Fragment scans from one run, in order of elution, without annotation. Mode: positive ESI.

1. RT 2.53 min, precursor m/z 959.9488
+++ (above 30% of base peak): 270.0869,321.9289,449.7263,628.6816,657.9044,736.4884,803.8276,927.0692,957.9708. ++ (5-30%): 444.8075,627.7875,691.9204,750.1333,790.5629,829.1945,886.6573,948.6149.

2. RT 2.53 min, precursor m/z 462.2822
+++ (above 30% of base peak): 420.9953,428.8582,445.2662,446.2599. ++ (5-30%): 149.0936,177.1080,251.1517,254.8208,278.0508,296.8478,311.1706,314.8603,327.0025,339.2030,350.8661,357.0867,374.8139,389.1061,392.8217,397.8499,398.8771,403.1279,409.2665,432.8569,443.8975,444.8169,445.3135,460.1755.

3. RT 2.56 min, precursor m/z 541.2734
+++ (above 30% of base peak): 181.0539,359.8735,455.1737,462.0066,507.4976,541.2811. ++ (5-30%): 181.0045,227.7767,274.0678,297.8275,321.0462,341.0020,365.8536,406.4810,454.2779,475.1749,483.1781,496.5875,498.4850,498.9980,499.1371,507.9785,509.9918,519.5118,526.9858,539.1710,539.2099,539.3307.

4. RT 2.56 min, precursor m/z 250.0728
+++ (above 30% of base peak): 250.0729. ++ (5-30%): 99.9841,173.0083,193.1383,195.0881,202.1061,215.1191,219.0102,233.0359,238.0259,240.0347,241.0694.

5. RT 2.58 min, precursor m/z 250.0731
+++ (above 30% of base peak): 115.0429,146.1704,184.0513,193.0611,221.0105,221.0393,235.9384,250.0761. ++ (5-30%): 109.0543,181.1232,186.9342,195.1388,204.9488,209.9501,230.9266,234.9426,239.0581,247.0856.

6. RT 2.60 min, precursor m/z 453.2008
+++ (above 30% of base peak): 451.2101. ++ (5-30%): 139.0471,233.0098,251.0736,284.1527,303.1378,321.8660,341.2139,347.1809,373.8674,378.8448,381.0711,383.0617,389.4364,393.2029,405.8757,409.1089,409.1744,413.0359,414.8642,416.8719,441.8320,451.2916. + (below 5%): 212.9615,450.9916.

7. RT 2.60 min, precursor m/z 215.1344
+++ (above 30% of base peak): 137.0934,154.1248,172.1341,197.1220. ++ (5-30%): 95.0806,153.0662,155.1234,157.0447,173.1372,173.9467,180.0969,180.9459,193.0369,196.9824,204.0798,204.0993,215.1355. + (below 5%): 180.2303.

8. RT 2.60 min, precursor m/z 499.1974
+++ (above 30% of base peak): 453.2000. ++ (5-30%): 179.0653,207.0549,233.0674,241.0435,247.1848,251.0815,256.9655,321.1187,321.9439,353.1353,365.1463,369.8636,390.8430,391.9284,410.1700,453.2876,454.2015,459.8587,497.2538,499.2000. + (below 5%): 165.0619,234.0714,340.9305,408.3171,409.1844,409.8569,484.1835.

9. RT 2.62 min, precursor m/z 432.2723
+++ (above 30% of base peak): 89.0578,133.0825,415.2537. ++ (5-30%): 179.1117,195.1215,220.0996,221.1422,268.9689,283.1813,297.8109,328.1963,328.8184,335.3445,336.8851,357.2490,368.8606,369.0880,371.2330,388.8909,389.8602,390.8962,398.2417,403.1861,412.2087,414.9043,416.2621,417.2633. + (below 5%): 352.8632.

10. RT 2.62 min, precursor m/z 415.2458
+++ (above 30% of base peak): 129.0518,133.0844,134.0875,177.1111,194.1108,223.9189,225.0029,238.0613,257.0830,265.0750,283.0990,327.0797,348.8381,378.9851,381.2511,386.9123,406.8577,413.1755. ++ (5-30%): 89.0595,175.0913,294.0883,355.9957,371.0742,378.8689,382.8564,390.8559,413.2783,413.3266.

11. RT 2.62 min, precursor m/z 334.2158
+++ (above 30% of base peak): 215.1271,334.2205. ++ (5-30%): 107.0866,109.0992,120.0966,149.0587,160.1312,163.0380,190.0285,199.1207,202.0350,217.1401,264.8667,267.9534,289.1078,305.0912,308.9003,312.1324,326.8693.

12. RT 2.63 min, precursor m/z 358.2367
+++ (above 30% of base peak): 341.2182. ++ (5-30%): 89.0629,103.0761,132.0984,133.0874,147.0993,165.1192,167.0690,177.1048,188.8973,191.1228,195.1151,209.1480,226.8954,236.1598,236.9482,237.0638,288.8706,291.9502,292.8869,298.8939,300.9034,334.2445,339.8700,341.2766,342.2208,342.3027,356.2011.

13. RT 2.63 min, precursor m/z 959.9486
+++ (above 30% of base peak): 959.9612. ++ (5-30%): 258.9649,396.9447,540.8507,621.7642,691.7197,728.8187,742.2474,772.7507,840.6524,863.7047,919.6250,927.3461,948.6585,957.9695. + (below 5%): 402.4376,408.8391.

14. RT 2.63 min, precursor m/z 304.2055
+++ (above 30% of base peak): 215.1267. ++ (5-30%): 101.0630,125.0955,171.0971,190.9991,191.0571,216.1293,237.8532,260.1045,285.1442,285.2799. + (below 5%): 140.1269,238.1345,252.9572.

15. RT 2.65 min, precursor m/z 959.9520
+++ (above 30% of base peak): 377.9052,412.1650,561.1518,565.9707,603.2687,623.7823,712.6545,807.2966,808.1762,810.1421,854.4014,942.6066,957.9733. ++ (5-30%): 474.8948,735.5823,736.9230,742.1652,743.1680.

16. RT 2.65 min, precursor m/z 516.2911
+++ (above 30% of base peak): 499.2732. ++ (5-30%): 129.0526,133.0828,133.1208,155.0760,177.1091,239.1415,287.1457,305.1015,305.1633,306.1609,322.9222,368.2007,376.9128,378.4631,395.4796,404.7783,411.8550,417.3644,439.9852,447.8504,449.5108,456.4498,459.8394,489.9948,500.2807,503.2701,507.5011.

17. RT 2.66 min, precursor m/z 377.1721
+++ (above 30% of base peak): 377.1777. ++ (5-30%): 319.1658. + (below 5%): 268.8717,287.1703,295.1826,319.6896,320.1832,320.8860,330.9672,336.1400,338.8678,340.9514,349.3561,352.2508,356.8878,357.1389,361.1304,371.3512.

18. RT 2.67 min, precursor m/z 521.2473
+++ (above 30% of base peak): 95.0090,213.0271,229.9177,308.9245,365.7985,459.2826,460.8494,498.5009,503.4215,507.4985,507.6620,518.9946. ++ (5-30%): 89.0597,133.0877,177.1089,186.9981,263.1079,307.1290,384.7798,395.4808,403.9098,445.8266,460.2634,463.1873,483.2291,499.3602,502.2380,519.1676.

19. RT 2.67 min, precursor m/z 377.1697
+++ (above 30% of base peak): 377.1751. ++ (5-30%): 274.8527,319.1659,332.8865,355.0335,359.1309. + (below 5%): 129.8536,164.1499,256.9579,356.8858,360.8900,370.9018.

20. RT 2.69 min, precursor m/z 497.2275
+++ (above 30% of base peak): 497.2346. ++ (5-30%): 495.2468. + (below 5%): 237.0707,275.1119,294.8571,299.0156,305.1412,309.0920,326.0866,337.1690,352.8685,355.1314,361.0299,364.7961,390.9659,393.9716,408.0495,413.7949,422.8758,433.0174,437.2278,443.0923,451.2062,462.8208,477.0030,478.7450,495.3130.

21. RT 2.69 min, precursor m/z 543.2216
+++ (above 30% of base peak): 497.2245,498.2244. ++ (5-30%): 189.0397,207.0513,233.0691,251.0797,256.8764,277.0937,303.1111,321.1181,365.1474,371.1540,398.8600,409.1769,428.8692,453.2010,497.5070,498.4848,507.5014,541.2851. + (below 5%): 95.0112,111.0464,269.0571,337.1111,351.0844,388.9032,475.7961,497.1614.

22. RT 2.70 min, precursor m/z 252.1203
+++ (above 30% of base peak): 193.0603,198.9252,234.9509. ++ (5-30%): 107.0847,133.0837,152.0121,195.1163,195.1389,197.9000,205.0370,216.9334,242.2193,247.0485. + (below 5%): 126.9524.

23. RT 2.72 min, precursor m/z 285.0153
+++ (above 30% of base peak): 156.0104,285.0169. ++ (5-30%): 96.0434,133.0833,269.1326,283.1615. + (below 5%): 98.9795,108.0481,152.0588,153.0210,156.0605,157.0127,157.0509,158.0056,217.1086,220.9030,233.0700,235.0922,237.0889,239.1513,243.0308,249.1055,250.0693,260.1133,277.0910.

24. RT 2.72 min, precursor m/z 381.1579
+++ (above 30% of base peak): 133.0838,139.0473,145.0663,147.0565,190.0959,215.1289,231.1573,282.8813,311.3614,329.1072,330.1056,346.8950,359.9624,360.9790,363.1543,368.0809,374.3446,379.1485. ++ (5-30%): 364.1367.

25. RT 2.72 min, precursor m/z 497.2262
+++ (above 30% of base peak): 495.2434. ++ (5-30%): 129.0578,229.0423,322.8465,335.8865,341.9206,348.9198,359.0443,365.1265,367.3580,386.2106,398.8670,400.8412,413.2617,437.2416,441.2185,442.3026,451.4917,454.2882,455.2490,461.8334,477.7979,480.2371,480.4812,482.2286,482.2641,495.1903. + (below 5%): 489.9393.

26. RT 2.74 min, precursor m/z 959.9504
+++ (above 30% of base peak): 325.1499,378.9120,394.8309,688.2988,688.9317,800.0666,808.2112,813.7935,824.2402,825.9501,856.5962,898.9357,908.7337,921.9888,922.9731,942.5061,944.3951,947.7274,957.9800. ++ (5-30%): 749.2289,846.0475.

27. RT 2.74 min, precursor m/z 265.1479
+++ (above 30% of base peak): 265.1508. ++ (5-30%): 132.9555,195.0932,216.0742,218.1168,219.1180,219.1449,225.9386,229.1327,230.9254,237.0614,241.0970,247.1379,248.1467,249.0957,249.1147,249.1354.

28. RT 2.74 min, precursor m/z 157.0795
+++ (above 30% of base peak): 157.0821. ++ (5-30%): 115.9732,122.0403.

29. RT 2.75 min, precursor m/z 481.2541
+++ (above 30% of base peak): 481.2588. ++ (5-30%): 96.0869,151.0011,171.9989,203.0735,255.8442,268.0686,285.9953,296.8428,331.0422,343.8768,386.8763,426.3667,428.8815,446.8592,464.8718,465.8886. + (below 5%): 298.8773,388.8953,410.8725.

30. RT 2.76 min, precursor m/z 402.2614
+++ (above 30% of base peak): 103.0767,385.2449,386.2440. ++ (5-30%): 89.0597,111.0795,133.0842,147.0651,147.1006,177.1104,184.1242,207.1022,211.0393,297.1937,340.1892,358.9794,366.8696,381.8621,382.8750,387.2540. + (below 5%): 89.0802,91.0773,101.0600,221.1384,222.1369,271.0351,291.8933,315.0383,368.8375.

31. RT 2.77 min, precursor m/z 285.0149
+++ (above 30% of base peak): 156.0092,285.0184. ++ (5-30%): 147.0568,157.0103,163.1377,193.0565,199.0926,242.1129,248.2469,248.9558,259.0855,283.1251.

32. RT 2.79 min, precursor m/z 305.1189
+++ (above 30% of base peak): 189.0488,282.1263. ++ (5-30%): 115.0847,191.0589,233.0666,239.1090,239.1372,239.2384,247.0198,251.0909,267.2007,268.1279,278.0925,279.1239,282.3171,282.3486,286.1404,287.1420,302.9849. + (below 5%): 239.1638,283.9104.

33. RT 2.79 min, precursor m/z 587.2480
+++ (above 30% of base peak): 541.2532. ++ (5-30%): 197.0295,203.0630,207.0549,233.0753,259.0822,277.0943,323.8493,347.1335,352.8633,357.0944,366.1458,387.1169,400.4294,409.1862,453.1965,477.5341,480.5458,542.2690,543.2471,543.2844,557.8331,566.6425,567.5005,571.2172,584.2935,585.3079,587.2471.

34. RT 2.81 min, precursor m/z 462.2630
+++ (above 30% of base peak): 147.0452,409.2245,410.2249. ++ (5-30%): 103.0187,145.0674,149.0437,163.0396,179.0909,189.0890,191.0731,233.1205,235.1112,242.8979,277.1427,279.1265,285.1832,297.1335,308.8955,367.1542,382.9395,386.8931,417.1103,427.2558,428.8473,429.2414,437.4192,439.7542,446.8609.

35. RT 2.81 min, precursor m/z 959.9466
+++ (above 30% of base peak): 224.0737,346.7955,384.2754,610.3539,656.3069,674.0925,767.6720,778.6956,829.2366,838.6810,864.6923,915.5801,922.5864,923.0477,957.9607.

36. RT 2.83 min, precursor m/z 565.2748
+++ (above 30% of base peak): 167.0718,177.1100,193.0838,296.8386,307.1150,356.4159,374.8696,376.0870,410.3238,424.8341,432.9757,466.9529,472.8511,487.9030,493.8375,497.4564,505.2598,507.4977,547.3386,556.4983. ++ (5-30%): 89.0585,282.9236,304.8769,386.0891,402.8470,498.8133,518.8064,562.5370.

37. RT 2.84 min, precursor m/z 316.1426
+++ (above 30% of base peak): 316.1471. ++ (5-30%): 99.0416,121.0429,167.0635,200.0451,213.0528,228.8954,248.0739,279.0546,279.8571,281.0871,281.8889,314.1410. + (below 5%): 250.9401,261.0234,314.0873.

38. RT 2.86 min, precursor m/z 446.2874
+++ (above 30% of base peak): 429.2708,430.2763. ++ (5-30%): 89.0609,103.0756,133.0847,147.1019,177.1134. + (below 5%): 191.1266,235.1538,265.1695,274.3414,283.8355,327.2045,371.2202,430.4077.

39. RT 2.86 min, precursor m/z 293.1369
+++ (above 30% of base peak): 189.0441,233.0701,249.1187,251.0837,271.1288. ++ (5-30%): 89.0599,133.0843,161.0638,163.0267,181.0415,183.0749,196.0853,207.0492,210.1157,218.0986,227.1043,232.1303,234.0676,234.0872,240.1092,242.1246,250.1241,256.0966,259.0826,272.1250,277.0926,285.1521,286.1508.

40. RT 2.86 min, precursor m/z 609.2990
+++ (above 30% of base peak): 196.0049,209.0645,249.1141,327.1975,352.9359,361.1802,414.1288,427.8439,475.5188,488.2489,501.0276,503.3094,505.1385,523.1273,523.2907,547.3229,559.0017,560.8468,580.7914,591.3165,607.2974. ++ (5-30%): 323.8600,364.7959,547.4294,569.0646,586.8367.

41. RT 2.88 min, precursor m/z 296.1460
+++ (above 30% of base peak): 296.1495. ++ (5-30%): 133.0818,139.0526,140.9579,151.0391,179.0375,187.1038,201.0131,204.9223,219.1018,221.0611,231.9431,245.1498,246.8708,248.9405,251.1178,259.0486,259.0800,269.0909,275.0905,283.1713,288.9970.

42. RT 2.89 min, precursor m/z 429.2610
+++ (above 30% of base peak): 87.0439,147.0995,413.2364,414.2392. ++ (5-30%): 133.0808,148.8458,171.0634,177.1163,191.1254,203.0986,206.0907,215.8781,234.0569,236.1590,256.7528,283.0710,323.8926,331.1039,346.1497,358.8658,370.8783,383.1068,400.3519,404.7158,407.8611,415.2295,415.2686,429.2637.

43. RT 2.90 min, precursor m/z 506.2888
+++ (above 30% of base peak): 147.0468,191.0729,453.2542. ++ (5-30%): 145.0710,165.0542,189.0906,209.0449,235.1042,276.8752,323.1514,339.9301,374.8967,376.3262,379.8788,383.8085,387.1672,392.9916,405.2532,406.3935,444.1672,453.3509,454.2565,457.8139,472.2717,489.0146,489.5038,498.5035,498.6512.

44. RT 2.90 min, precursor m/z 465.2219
+++ (above 30% of base peak): 290.1769,359.8660,368.8847,392.8334,407.2251,408.2238. ++ (5-30%): 114.0555,237.1222,254.8784,305.1369,314.8484,329.8918,334.1767,350.8698,351.1036,362.1895,365.3455,378.1474,406.9039,410.8444,428.8555,430.8499,439.7786,444.1703,444.8362,445.2208,447.8572,462.2988.

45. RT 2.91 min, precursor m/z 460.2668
+++ (above 30% of base peak): 103.0407,103.0743,147.1006,231.1620,235.1472,249.1432,260.9046,283.1681,298.1422,311.1804,321.3800,341.1958,341.2442,341.8691,352.9455,385.2386,389.2091,428.6562,437.7055,439.1019,443.2766,458.2893. ++ (5-30%): 191.0880,279.1821,398.9213,410.2300,443.1648,458.1744.

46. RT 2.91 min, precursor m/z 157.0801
+++ (above 30% of base peak): 157.0818. ++ (5-30%): 106.9954,133.9745. + (below 5%): 124.8721,127.0557.

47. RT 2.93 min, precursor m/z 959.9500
+++ (above 30% of base peak): 959.9578. ++ (5-30%): 433.4692,453.9451,556.2703,645.7830,680.9976,769.7632,796.7462,820.8892,842.6501,877.6837,923.0054,957.9953. + (below 5%): 957.4943.

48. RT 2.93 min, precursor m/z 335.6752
+++ (above 30% of base peak): 201.0059,217.1031,219.0149,263.1517,270.0643,270.1256,276.0452,280.8239,297.9036,298.8689,307.8605,313.1396,314.1994,318.1595,318.9518,319.1548,322.1163. ++ (5-30%): 208.0969,216.1541,282.8773,286.2594,291.1226,317.1917,318.0722,319.2739.

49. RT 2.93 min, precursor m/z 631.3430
+++ (above 30% of base peak): 629.3141. ++ (5-30%): 87.0429,131.0444,194.9167,199.0899,221.1400,327.2051,343.3737,396.2733,480.5019,542.3660,543.3390,544.7744,550.7577,560.4299. + (below 5%): 89.0561,133.0813,151.0372,177.1062,189.0892,244.1228,287.1196,295.0919,328.8448,415.3885,501.8024,525.2977,553.8478.

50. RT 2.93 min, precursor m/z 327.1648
+++ (above 30% of base peak): 89.0579,133.0847,139.0476,175.1300,191.0206,202.1058,211.0243,223.0823,249.0090,250.0919,263.1087,282.9252,311.0365,311.0929,316.9437,317.0917,319.1522,327.1686. ++ (5-30%): 195.0636,310.1697.

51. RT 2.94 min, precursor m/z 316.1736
+++ (above 30% of base peak): 89.0608,166.0876,233.0664,293.1419,307.1727. ++ (5-30%): 133.0886,161.0632,174.0743,178.1197,189.0400,193.0671,196.0816,210.1142,218.0921,221.1338,227.1005,240.1091,247.0141,249.1213,251.0800,262.1202,271.1249,277.0930,283.1778,294.1411,295.0105,295.1380,303.1060.

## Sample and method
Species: Homo sapiens
Mass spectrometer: maXis
Method: C18 reverse phase, ESI positive, maXis
Material: facial skin swab
Clinical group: healthy
Extract: ethanol-water 1:1
Data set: Shiseido skin samples
Repository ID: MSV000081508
